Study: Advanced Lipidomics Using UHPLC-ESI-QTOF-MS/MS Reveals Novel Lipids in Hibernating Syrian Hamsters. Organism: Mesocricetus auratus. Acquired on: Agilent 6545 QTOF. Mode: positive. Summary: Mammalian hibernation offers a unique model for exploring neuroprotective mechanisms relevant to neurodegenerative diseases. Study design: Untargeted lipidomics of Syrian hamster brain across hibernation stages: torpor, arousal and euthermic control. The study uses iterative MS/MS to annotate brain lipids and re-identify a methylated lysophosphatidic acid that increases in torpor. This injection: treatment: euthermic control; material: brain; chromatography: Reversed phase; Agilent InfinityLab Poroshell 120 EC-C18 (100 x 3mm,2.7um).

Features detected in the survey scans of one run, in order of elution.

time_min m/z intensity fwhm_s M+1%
7.25 953.509 1.4e3 9 55
7.25 744.555 1.4e3 12 58
7.25 667.527 1.2e3 7 51
7.25 1029.518 1.0e3 7 46
7.25 583.324 8.7e2 5 -
7.25 740.556 6.8e2 10 55
7.25 210.113 6.0e2 24 -
7.25 101.060 5.6e2 7 -
7.27 1013.530 4.3e3 7 47
7.27 832.584 3.5e3 8 -
7.27 973.516 3.4e3 7 48
7.27 1119.475 3.1e3 8 67
7.27 651.534 2.0e3 13 -
7.27 1016.505 1.1e3 9 61
7.27 989.487 9.6e2 7 60
7.27 1095.533 9.5e2 6 64
7.27 1201.477 8.9e2 8 63
7.27 823.550 8.7e2 6 -
7.27 1035.513 8.4e2 6 70
7.27 397.304 7.8e2 19 -
7.27 186.994 7.1e2 23 -
7.27 184.073 6.4e2 22 -
7.27 947.502 6.1e2 7 -
7.27 1051.486 6.0e2 5 -
7.27 386.380 5.8e2 20 -
7.27 1307.422 5.5e2 6 -
7.28 766.560 2.2e3 5 56
7.28 410.436 1.9e3 43 38
7.28 925.518 1.5e3 7 43
7.28 658.524 1.4e3 8 -
7.28 749.532 1.3e3 9 53
7.28 620.468 1.1e3 7 45
7.28 673.541 1.1e3 11 -
7.28 845.530 1.0e3 6 49
7.28 371.359 6.8e2 11 -
7.28 601.481 6.0e2 8 -
7.28 1203.456 5.6e2 6 107
7.28 469.425 5.6e2 10 -
7.28 334.222 5.4e2 75 -
7.30 383.331 3.3e3 10 36
7.30 728.520 2.8e3 10 58
7.30 381.315 2.4e3 9 37
7.30 531.407 1.2e3 14 47
7.30 686.556 1.2e3 12 -
7.30 238.093 1.0e3 36 -
7.30 548.504 6.8e2 15 -
7.30 292.959 6.0e2 4 -
7.30 803.570 5.8e2 6 -
7.32 544.457 2.2e3 19 44
7.32 385.346 1.6e3 10 31
7.32 564.430 8.1e2 13 -
7.32 835.528 6.0e2 6 -
7.32 324.228 5.9e2 25 -
7.32 226.180 5.3e2 10 -
7.33 742.582 3.1e3 7 46
7.33 370.355 2.8e3 11 -
7.33 672.538 1.9e3 13 -
7.33 856.508 5.4e2 7 -
7.35 800.635 3.2e3 8 48
7.35 782.569 2.2e3 10 -
7.35 724.571 2.0e3 9 -
7.35 652.538 1.1e3 11 -
7.35 944.479 9.5e2 19 -
7.35 590.598 9.3e2 23 61
7.35 714.571 8.8e2 19 -
7.35 653.547 8.3e2 9 -
7.35 699.551 8.0e2 18 -
7.35 1024.482 6.6e2 18 -
7.35 336.311 6.3e2 173 -
7.35 169.967 5.7e2 17 -
7.37 1672.077 3.1e3 6 101
7.37 444.308 2.5e3 18 -
7.37 1090.436 2.0e3 17 63
7.37 874.497 1.2e3 19 71
7.37 767.582 1.2e3 6 -
7.37 1694.059 9.1e2 8 100
7.37 987.471 9.0e2 19 -
7.37 1172.438 8.3e2 17 72
7.37 1309.264 7.0e2 4 146
7.37 1066.492 7.0e2 18 -
7.37 770.570 6.1e2 7 -
7.37 122.055 5.7e2 13 -
7.37 978.476 5.6e2 16 -
7.38 882.600 3.8e3 9 58
7.38 892.617 2.0e3 8 62
7.38 1342.741 1.0e3 7 -
7.38 1320.757 9.7e2 8 -
7.38 1331.749 9.1e2 8 97
7.38 960.449 8.3e2 17 -
7.38 431.292 8.0e2 10 -
7.38 383.269 7.7e2 15 -
7.38 421.361 7.3e2 126 -
7.38 1343.242 7.0e2 8 -
7.38 1321.261 6.6e2 8 -
7.38 989.501 6.6e2 9 -
7.38 516.424 6.5e2 19 -
7.38 735.585 6.3e2 4 -
7.38 263.081 6.1e2 17 -
7.38 361.223 6.1e2 63 -
7.38 165.965 5.8e2 11 -
